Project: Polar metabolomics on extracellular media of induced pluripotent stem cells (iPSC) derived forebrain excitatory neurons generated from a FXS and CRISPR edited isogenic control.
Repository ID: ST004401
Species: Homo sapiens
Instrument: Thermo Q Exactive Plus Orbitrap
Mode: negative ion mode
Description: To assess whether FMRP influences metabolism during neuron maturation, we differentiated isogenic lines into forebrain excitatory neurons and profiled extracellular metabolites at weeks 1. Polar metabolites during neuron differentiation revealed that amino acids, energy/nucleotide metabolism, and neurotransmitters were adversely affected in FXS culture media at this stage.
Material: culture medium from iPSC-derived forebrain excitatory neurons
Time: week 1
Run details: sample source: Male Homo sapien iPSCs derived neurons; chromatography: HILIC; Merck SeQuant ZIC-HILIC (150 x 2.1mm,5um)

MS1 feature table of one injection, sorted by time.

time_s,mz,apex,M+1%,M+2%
153,256.096,4.8e4,-,-
153,221.068,4.7e4,-,-
153,291.112,4.0e4,-,-
153,254.080,3.6e4,-,-
153,247.095,3.4e4,-,-
153,228.100,3.4e4,-,-
153,268.132,3.3e4,-,-
153,299.126,3.2e4,-,-
154,118.899,8.7e4,-,-
154,113.023,6.7e4,-,-
155,397.832,3.8e4,-,-
156,499.015,1.1e5,-,-
156,867.225,7.4e4,-,-
156,88.578,5.7e4,-,-
156,78.956,5.0e4,-,-
156,579.129,4.7e4,-,-
156,140.071,3.8e4,-,-
157,180.033,2.8e5,-,-
157,90.970,5.8e4,-,-
157,103.998,4.6e4,-,-
159,135.944,1.3e5,-,-
159,123.044,1.0e5,-,-
159,609.175,6.9e4,-,-
159,94.037,5.2e4,-,-
159,198.539,4.7e4,-,-
159,99.522,4.0e4,-,-
160,421.073,6.7e4,19,-
160,398.109,1.1e5,-,-
161,106.043,8.1e4,-,-
161,215.057,6.3e4,-,-
161,199.081,5.7e4,-,-
161,139.061,5.0e4,-,-
161,145.059,4.7e4,-,-
161,372.063,4.5e4,-,-
161,103.029,3.9e4,-,-
161,150.041,3.6e4,-,-
161,158.081,3.6e4,-,-
161,194.057,3.6e4,-,-
163,117.020,1.8e5,-,-
163,140.951,1.8e5,-,-
163,142.948,1.3e5,-,-
163,141.020,5.5e4,-,-
163,137.940,5.2e4,-,-
163,201.041,5.0e4,-,-
163,186.067,4.8e4,-,-
163,205.086,4.1e4,-,-
163,211.098,3.6e4,-,-
164,371.060,1.7e5,-,-
164,91.021,1.6e5,-,-
164,336.132,1.4e5,-,-
164,819.165,8.5e4,-,-
164,168.041,4.9e4,-,-
164,127.014,4.0e4,-,-
164,127.075,3.5e4,-,-
166,205.092,2.0e5,-,-
166,104.974,6.9e4,-,-
166,206.068,5.5e4,-,-
166,72.992,5.1e4,-,-
166,372.108,5.1e4,-,-
166,192.088,4.7e4,-,-
166,109.051,4.5e4,-,-
166,140.071,3.7e4,-,-
166,151.025,3.2e4,-,-
167,735.228,1.3e5,30,-
167,163.070,4.0e4,-,-
169,328.046,7.0e4,-,-
169,139.006,5.5e4,-,-
169,136.998,5.1e4,-,-
169,241.072,4.7e4,-,-
169,111.008,3.7e4,-,-
169,229.109,3.4e4,-,-
169,820.167,3.3e4,-,-
169,99.055,3.3e4,-,-
170,129.018,9.9e4,-,-
170,184.097,9.6e4,-,-
170,163.112,7.1e4,-,-
170,130.929,5.7e4,-,-
170,137.940,5.1e4,-,-
170,136.990,5.1e4,-,-
170,143.070,5.0e4,-,-
170,175.025,4.4e4,-,-
170,112.003,3.7e4,-,-
170,174.030,3.6e4,-,-
170,399.126,1.1e5,25,-
172,155.045,5.9e4,-,-
172,76.987,5.8e4,-,-
172,167.045,4.4e4,-,-
172,185.154,3.3e4,-,-
173,192.077,5.0e4,-,-
173,194.905,4.5e4,-,-
173,398.045,3.2e4,-,-
174,117.020,2.1e5,-,-
174,176.093,6.0e4,-,-
174,186.067,5.8e4,-,-
174,170.072,5.7e4,-,-
174,94.037,5.3e4,-,-
174,124.039,5.1e4,-,-
174,208.062,4.9e4,-,-
174,180.041,4.5e4,-,-
174,194.057,4.5e4,-,-
174,110.071,4.1e4,-,-
174,88.047,3.6e4,-,-
174,266.080,3.6e4,-,-
174,178.081,3.3e4,-,-
174,205.109,3.3e4,-,-
176,166.017,6.8e4,-,-
176,119.048,5.5e4,-,-
176,211.097,5.4e4,-,-
176,153.066,4.9e4,-,-
176,129.045,4.8e4,-,-
176,124.059,4.5e4,-,-
176,171.030,4.3e4,-,-
176,160.087,4.3e4,-,-
176,145.059,4.0e4,-,-
176,163.050,3.7e4,-,-
176,221.068,3.5e4,-,-
176,174.086,3.2e4,-,-
176,233.068,3.1e4,-,-
177,189.089,7.0e4,-,-
177,100.998,6.8e4,-,-
177,151.014,4.7e4,-,-
177,92.013,4.1e4,-,-
177,145.015,4.0e4,-,-
177,95.979,3.8e4,-,-
179,122.054,8.9e4,-,-
179,106.043,8.1e4,-,-
179,137.071,7.6e4,-,-
179,155.045,4.3e4,-,-
179,168.077,3.9e4,-,-
180,124.062,8.1e4,-,-
180,121.003,5.6e4,-,-
180,158.081,5.3e4,-,-
180,84.044,4.5e4,-,-
180,398.130,3.2e4,-,-
182,106.044,6.9e4,-,-
182,72.008,5.2e4,-,-
183,126.055,3.6e4,-,-
183,397.832,3.2e4,-,-
185,143.070,5.2e4,-,-
185,151.039,4.9e4,-,-
185,133.991,4.3e4,-,-
185,136.039,3.8e4,-,-
185,124.014,3.7e4,-,-
185,170.081,3.6e4,-,-
185,91.012,3.2e4,-,-
186,93.027,4.8e4,-,-
186,85.003,3.9e4,-,-
186,168.077,3.9e4,-,-
186,124.039,3.8e4,-,-
186,121.014,3.2e4,-,-
187,136.014,1.3e5,-,-
187,162.041,4.8e4,-,-
187,95.979,3.7e4,-,-
187,192.041,3.3e4,-,-
187,173.065,3.2e4,-,-
188,472.151,5.5e4,19,-
189,186.041,5.7e4,-,-
189,176.065,5.5e4,-,-
189,139.061,5.1e4,-,-
189,71.012,4.7e4,-,-
189,160.087,4.1e4,-,-
189,292.132,3.3e4,-,-
190,137.007,7.1e4,-,-
190,158.081,6.7e4,-,-
190,164.057,5.6e4,-,-
190,126.030,5.2e4,-,-
190,103.998,4.5e4,-,-
190,194.057,3.6e4,-,-
190,188.046,3.5e4,-,-
192,534.107,1.7e5,23,-
192,79.956,1.5e5,-,-
192,126.929,9.7e4,-,-
192,190.081,4.3e4,-,-
192,204.052,3.9e4,-,-
192,356.048,6.1e4,12,-
193,176.020,2.3e5,-,-
193,128.927,1.1e5,-,-
193,375.031,8.8e4,-,-
193,215.068,5.7e4,-,-
193,113.023,5.5e4,-,-
193,774.126,5.4e4,-,-
193,164.890,5.2e4,-,-
193,157.086,5.1e4,-,-
193,125.071,4.3e4,-,-
193,126.921,4.0e4,-,-
193,180.041,3.9e4,-,-
193,174.030,3.5e4,-,-
193,258.135,3.2e4,-,-
195,752.145,1.9e5,45,-
195,352.042,1.1e5,-,-
195,85.998,3.4e4,-,-
196,168.041,4.7e4,-,-
196,112.984,4.5e4,-,-
196,214.092,3.4e4,-,-
196,242.566,6.4e4,-,-
197,126.055,6.5e4,-,-
197,153.066,5.1e4,-,-
197,221.068,3.5e4,-,-
198,487.144,3.2e4,15,-
199,135.970,1.2e5,-,-
